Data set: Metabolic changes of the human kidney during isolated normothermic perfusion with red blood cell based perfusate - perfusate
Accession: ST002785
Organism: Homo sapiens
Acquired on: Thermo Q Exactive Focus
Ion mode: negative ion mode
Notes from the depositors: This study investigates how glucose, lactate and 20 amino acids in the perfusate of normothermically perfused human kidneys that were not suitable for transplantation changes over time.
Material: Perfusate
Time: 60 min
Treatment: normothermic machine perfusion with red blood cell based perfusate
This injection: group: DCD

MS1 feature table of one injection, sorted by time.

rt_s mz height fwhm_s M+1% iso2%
19 233.825 6.1e4 5 - -
19 442.700 5.9e4 3 - -
19 643.549 5.8e4 2 - -
19 556.595 5.5e4 2 - -
19 660.518 5.4e4 3 - -
19 127.076 5.1e4 2 - -
19 127.897 4.8e4 3 - -
19 661.518 4.7e4 2 - -
19 179.071 4.2e4 3 - -
19 193.050 4.1e4 2 - -
19 558.594 4.1e4 3 - -
19 512.640 4.0e4 3 - -
19 425.103 3.9e4 2 - -
19 163.112 3.8e4 4 - -
19 585.853 3.7e4 4 - -
19 242.220 3.4e4 10 - -
20 206.942 2.9e5 73 - -
20 81.046 1.6e5 59 - -
20 198.931 1.3e5 4 - -
20 189.139 1.2e5 76 - -
20 125.900 1.2e5 2 - -
20 138.910 8.5e4 9 - -
20 539.611 7.3e4 3 - -
20 194.093 6.2e4 65 - -
20 215.138 5.9e4 61 - -
20 263.818 5.6e4 2 - -
20 272.793 4.1e4 6 - -
20 248.080 4.0e4 3 - -
20 187.107 2.6e5 72 - -
20 147.946 8.1e4 5 - -
20 396.754 5.6e4 7 - -
20 520.677 3.9e4 3 - -
20 187.097 3.6e4 10 - -
21 264.968 4.6e4 4 - -
21 214.071 3.2e5 74 - -
21 338.760 2.2e5 6 32 -
21 116.894 2.1e5 2 - -
21 105.989 1.6e5 2 - -
21 406.010 5.7e4 6 - -
21 315.254 5.5e4 7 - -
21 254.851 5.4e4 7 - -
21 336.766 4.0e4 6 - -
21 638.535 3.9e4 3 - -
21 112.040 3.5e4 3 - -
21 392.761 6.2e4 6 - -
21 436.691 3.6e4 5 - -
22 122.024 4.6e4 4 - -
22 357.863 4.4e4 4 - -
22 297.828 3.7e4 9 - -
22 200.910 4.4e4 12 - -
23 161.935 1.6e5 13 - -
23 395.756 1.5e5 7 - -
23 156.921 1.5e5 16 - -
23 416.815 6.7e4 8 28 -
23 293.836 3.7e4 13 - -
23 238.912 9.9e4 12 - -
23 125.900 6.5e4 16 - -
23 76.970 6.3e4 69 - -
23 85.029 4.6e4 53 - -
24 162.930 6.2e4 12 - -
24 174.887 4.4e4 17 - -
24 292.836 2.1e5 13 - -
24 96.986 7.6e4 5 - -
25 338.794 1.6e5 20 - -
26 151.043 4.3e4 44 - -
26 156.005 8.2e4 72 - -
27 340.795 2.0e5 20 18 37
27 87.045 1.7e5 50 - -
27 334.797 1.2e5 19 - -
27 192.077 4.5e4 67 - -
27 337.796 1.3e5 22 - -
27 96.977 5.1e4 67 - -
28 221.874 4.9e4 21 - -
28 95.980 7.7e4 71 - -
28 157.006 4.6e4 67 - -
29 336.795 7.3e4 25 - -
29 223.872 3.6e4 19 - -
29 316.889 1.4e5 28 - -
30 339.795 9.0e4 23 - -
30 96.986 7.9e4 12 - -
30 194.856 5.8e4 47 - -
30 244.897 3.6e4 52 - -
31 143.915 5.0e4 49 - -
31 317.889 4.0e4 19 - -
31 394.867 6.8e4 23 - -
31 315.893 4.2e4 20 - -
31 264.944 4.0e4 25 - -
32 210.088 1.5e5 71 - -
34 196.853 6.0e4 47 - -
35 156.012 3.5e4 67 - -
38 237.871 1.3e5 41 - -
38 240.870 1.9e5 42 - -
38 239.871 7.8e4 40 - -
38 154.947 3.4e4 64 - -
39 234.872 1.2e5 39 - -
39 98.967 4.2e4 64 - -
39 238.870 1.3e5 41 - -
39 162.982 5.3e4 68 - -
40 242.872 7.5e4 40 - -
40 236.870 7.2e4 47 - -
44 100.985 4.7e4 61 - -
44 125.900 3.9e4 8 - -
45 192.911 1.3e5 40 - -
45 272.883 5.0e4 34 - -
47 196.903 1.1e5 38 - -
48 125.900 3.5e4 2 - -
49 287.081 6.5e4 31 - -
52 125.900 3.4e4 8 - -
54 99.006 1.1e5 66 - -
57 96.986 8.7e4 21 - -
60 134.973 8.4e4 61 - -
60 101.981 4.7e4 60 - -
62 433.140 5.4e4 4 - -
62 214.047 3.8e4 45 - -
63 96.986 8.2e4 5 - -
63 287.081 6.2e4 30 - -
63 371.055 3.6e4 46 - -
63 200.020 6.1e4 4 - -
63 368.081 4.1e4 52 - -
65 179.071 4.0e4 4 - -
65 432.014 7.9e4 4 - -
65 96.986 7.4e4 2 - -
65 321.210 3.9e4 4 - -
66 337.205 7.6e4 4 - -
66 197.020 3.9e4 6 - -
66 222.077 3.6e4 4 - -
67 279.163 1.2e5 4 14 -
67 204.981 5.9e4 4 - -
67 203.002 1.8e5 4 - -
67 315.974 5.1e4 4 - -
68 132.868 3.0e5 39 - -
68 96.986 7.2e4 2 - -
68 381.231 3.7e4 4 - -
68 353.200 1.8e5 4 19 -
68 188.986 1.6e5 4 - -
68 206.929 9.7e4 4 - -
68 221.104 2.1e5 72 - -
68 134.865 2.0e5 34 - -
68 158.956 8.7e4 71 - -
68 208.926 6.8e4 4 - -
69 397.226 6.6e4 4 - -
69 223.097 6.5e4 4 - -
69 271.984 5.3e4 3 - -
70 136.863 6.5e4 40 - -
70 183.005 5.8e4 4 - -
70 153.019 4.8e4 3 - -
70 182.009 5.1e4 5 - -
70 172.991 2.2e5 3 7 7
70 367.158 4.0e4 4 - -
72 172.025 5.7e4 3 - -
72 369.174 5.5e4 4 - -
73 146.908 7.6e4 4 - -
73 178.880 1.2e5 3 - -
73 179.918 1.0e5 4 - -
73 180.878 5.0e4 2 - -
73 181.917 4.1e4 3 - -
73 147.005 3.4e4 65 - -
74 245.894 1.5e5 58 - -
74 241.976 5.5e4 3 - -
76 238.077 2.8e5 6 23 -
76 224.803 4.2e4 4 - -
76 239.085 5.6e4 4 33 -
77 161.986 2.6e5 3 - -
77 91.022 1.1e5 2 - -
77 357.068 7.5e4 14 - -
77 370.060 5.8e4 56 - -
77 388.155 5.4e4 4 - -
77 222.113 4.7e4 3 - -
77 239.092 8.9e4 4 - -
78 367.212 1.7e5 5 24 -
78 91.022 1.5e5 4 - -
78 136.863 5.0e4 15 - -
78 188.002 4.1e4 3 - -
78 376.073 3.6e4 5 - -
78 260.031 5.2e4 9 - -
79 194.082 1.4e5 4 - -
79 453.159 3.9e4 3 - -
79 140.986 6.0e4 67 - -
79 246.007 4.7e4 3 - -
79 196.025 3.4e4 4 - -
80 270.097 5.0e4 3 - -
80 161.097 2.9e5 3 9 -
80 233.001 4.7e4 10 - -
80 152.986 4.1e4 3 - -
80 242.061 3.8e4 4 - -
80 197.118 3.5e4 4 - -
81 141.011 2.2e5 11 9 32
81 179.071 1.6e5 11 - -
82 182.988 5.5e4 9 - -
83 695.310 2.2e5 15 39 -
83 153.103 1.4e5 5 - -
83 213.124 7.1e4 5 - -
83 120.035 6.8e4 69 - -
83 332.083 5.2e4 68 - -
83 431.087 2.2e5 16 33 19
83 371.120 7.9e4 15 - -
83 181.992 4.5e4 3 - -
84 396.218 4.0e4 8 - -
84 242.176 2.2e5 13 - -
84 445.200 3.7e4 3 - -
85 253.089 3.6e4 3 - -
85 397.351 1.1e5 11 - -
85 96.986 9.0e4 17 - -
85 206.163 6.8e4 15 - -
85 167.044 5.0e4 6 - -
85 211.046 1.4e5 8 - -
85 200.859 3.4e4 6 - -
86 91.022 1.6e5 5 - -
86 417.322 1.3e5 12 - -
86 331.263 6.9e4 6 - -
86 452.072 6.6e4 4 - -
86 150.009 5.8e4 6 - -
86 447.081 3.7e4 4 - -
86 140.009 3.6e4 19 - -
86 243.179 3.5e4 10 - -
86 328.235 3.1e5 6 - -
86 389.290 2.8e5 11 25 -
86 445.084 1.2e5 17 - -
86 373.062 9.8e4 8 - -
86 189.002 8.1e4 12 - -
86 208.926 6.2e4 10 - -
86 376.073 5.7e4 3 - -
86 353.342 5.0e4 4 - -
86 395.389 4.9e4 7 - -
86 330.251 4.4e4 3 - -
86 265.181 4.3e4 11 - -
87 359.083 7.4e4 5 - -
87 319.152 7.4e4 68 - -
87 233.046 5.8e4 4 - -
87 299.080 2.8e5 6 15 -
87 91.022 1.6e5 5 - -
87 285.064 1.1e5 5 - -
87 206.929 6.5e4 13 - -
87 287.044 6.0e4 5 - -
87 433.102 5.9e4 3 - -
87 180.878 3.6e4 6 - -
87 359.047 3.0e5 5 - -
87 316.074 9.3e4 6 - -
87 373.099 6.5e4 5 - -
87 381.373 6.2e4 8 - -
87 528.069 5.4e4 3 - -
87 450.093 5.4e4 5 - -
87 437.363 4.9e4 3 - -
87 304.034 4.4e4 4 - -
87 418.325 3.8e4 9 - -
87 226.024 3.6e4 2 - -
88 207.139 1.1e5 14 - -
88 521.082 6.3e4 5 - -
88 180.956 3.6e4 32 - -
88 161.097 2.4e5 7 - -
88 149.097 1.6e5 8 - -
88 387.097 1.5e5 9 - -
88 242.056 1.1e5 6 - -
88 391.072 7.3e4 5 - -
88 522.317 5.9e4 3 - -
88 378.052 5.8e4 9 - -
88 446.085 5.0e4 14 - -
88 183.102 4.8e4 2 - -
88 376.024 4.7e4 4 - -
88 463.094 4.5e4 2 - -
88 361.044 4.4e4 3 - -
88 139.016 3.7e4 9 - -
88 389.076 2.5e5 6 - -
88 240.064 1.6e5 3 - -
88 125.061 7.6e4 4 - -
88 181.991 5.4e4 2 - -
89 246.075 3.3e5 3 - -
89 301.217 2.9e5 5 22 -
89 123.056 2.8e5 75 - -
89 299.043 2.3e5 7 - -
89 172.991 1.6e5 12 - -
89 433.011 1.3e5 5 - -
89 119.947 1.0e5 18 - -
89 232.059 1.0e5 5 - -
89 194.090 9.7e4 4 - -
89 297.280 9.2e4 4 - -
89 257.939 7.9e4 64 - -
89 365.230 7.7e4 4 - -
89 267.054 6.8e4 7 - -
89 152.043 6.4e4 9 - -
89 357.937 6.4e4 8 - -
89 276.931 5.3e4 55 - -
89 595.333 4.9e4 3 - -
89 92.034 4.9e4 65 - -
89 117.919 4.3e4 5 - -
89 409.368 4.3e4 4 - -
89 298.046 2.7e5 11 - -
89 329.269 2.5e5 4 - -
89 363.251 1.6e5 5 - -
89 329.248 1.6e5 6 - -
89 411.384 1.5e5 3 32 -
89 295.264 1.5e5 4 - -
89 169.834 1.4e5 62 - -
89 167.836 1.2e5 62 - -
89 100.933 1.2e5 8 - -
89 371.186 1.1e5 5 - -
89 357.013 1.1e5 7 - -
89 381.173 1.0e5 4 - -
89 449.042 1.0e5 4 - -
89 567.536 1.0e5 2 - -
89 246.008 9.4e4 2 - -
89 341.249 8.5e4 4 - -
89 324.051 8.4e4 24 - -
89 175.124 8.3e4 71 - -
89 431.032 7.9e4 5 - -
89 159.075 7.3e4 72 - -
89 344.244 7.3e4 4 - -
89 330.918 6.9e4 4 - -
89 171.831 6.6e4 61 - -
89 333.131 5.9e4 8 - -
89 367.358 5.4e4 7 - -
89 164.116 4.6e4 5 - -
89 367.246 4.6e4 2 - -
89 209.067 4.6e4 2 - -
89 130.957 3.7e4 55 - -
89 375.220 3.0e5 4 - -
89 563.504 2.6e5 3 42 -
89 447.296 2.6e5 3 - -
89 449.312 1.9e5 3 30 -
89 145.077 1.3e5 73 - -
89 397.367 1.2e5 4 - -
89 445.281 1.2e5 3 - -
89 305.175 1.2e5 3 - -
89 144.045 9.6e4 9 - -
89 383.189 9.3e4 3 - -
89 227.997 8.8e4 3 - -
89 169.050 8.4e4 11 - -
89 388.097 4.4e4 5 - -
89 226.061 2.4e5 7 - -
89 565.520 2.4e5 3 40 -
89 380.032 2.3e5 4 - -
89 161.986 1.9e5 9 - -
89 561.488 1.8e5 3 - -
89 233.154 1.5e5 23 - -
89 355.157 1.3e5 3 - -
89 216.880 1.2e5 23 - -
89 454.051 1.1e5 3 - -
89 191.071 9.2e4 6 - -
89 390.076 6.6e4 4 - -
89 434.991 6.3e4 2 - -
89 113.926 5.8e4 6 - -
89 375.078 5.2e4 3 - -
90 535.473 1.7e5 3 38 -
90 181.035 1.5e5 6 - -
90 325.238 1.5e5 4 - -
90 339.253 1.3e5 4 - -
90 243.036 1.3e5 8 - -
90 439.999 1.3e5 2 - -
90 495.299 1.2e5 3 - -
90 209.118 1.2e5 8 - -
90 226.066 1.1e5 7 - -
90 188.986 1.1e5 23 - -
90 317.036 1.0e5 3 - -
90 239.023 1.0e5 7 - -
90 287.205 7.8e4 3 - -
90 137.072 7.1e4 71 - -
90 407.162 6.9e4 4 - -
90 441.394 6.3e4 3 - -
90 377.021 6.1e4 3 - -
90 317.054 3.2e5 3 - -
90 241.144 3.1e5 4 - -
90 536.626 3.0e5 2 29 -
90 337.235 3.0e5 3 - -
90 239.092 2.8e5 7 - -
90 226.006 2.6e5 5 - -
90 375.024 2.5e5 5 - -
90 341.175 2.1e5 5 - -
90 538.642 2.1e5 2 - -
90 377.003 1.9e5 3 - -
90 242.038 1.8e5 6 - -
90 249.186 1.6e5 3 - -
90 301.060 1.6e5 6 - -
90 182.046 1.6e5 9 - -
90 358.992 1.3e5 3 - -
90 339.159 1.2e5 5 - -
90 146.024 1.2e5 8 - -
90 497.278 1.2e5 2 - -
90 239.201 1.2e5 2 - -
90 494.437 1.1e5 2 - -
90 316.999 1.1e5 3 - -
90 397.332 8.2e4 5 - -
90 209.082 7.9e4 3 - -
90 185.996 6.4e4 4 - -
90 226.181 3.0e5 5 - -
90 509.604 2.7e5 2 - -
90 436.198 2.2e5 3 - -
90 349.352 2.0e5 2 - -
90 173.082 7.7e4 3 - -
91 302.984 3.0e5 2 - -
91 225.186 3.0e5 2 - -
91 295.227 2.5e5 2 - -
91 495.405 2.5e5 2 - -
91 155.107 1.6e5 3 - -
91 222.315 1.6e5 2 - -
91 299.369 1.6e5 2 - -
91 365.267 1.5e5 6 - -
91 145.050 1.5e5 2 - -
91 239.165 1.4e5 2 - -
91 312.379 1.2e5 2 - -
91 193.123 1.1e5 14 - -
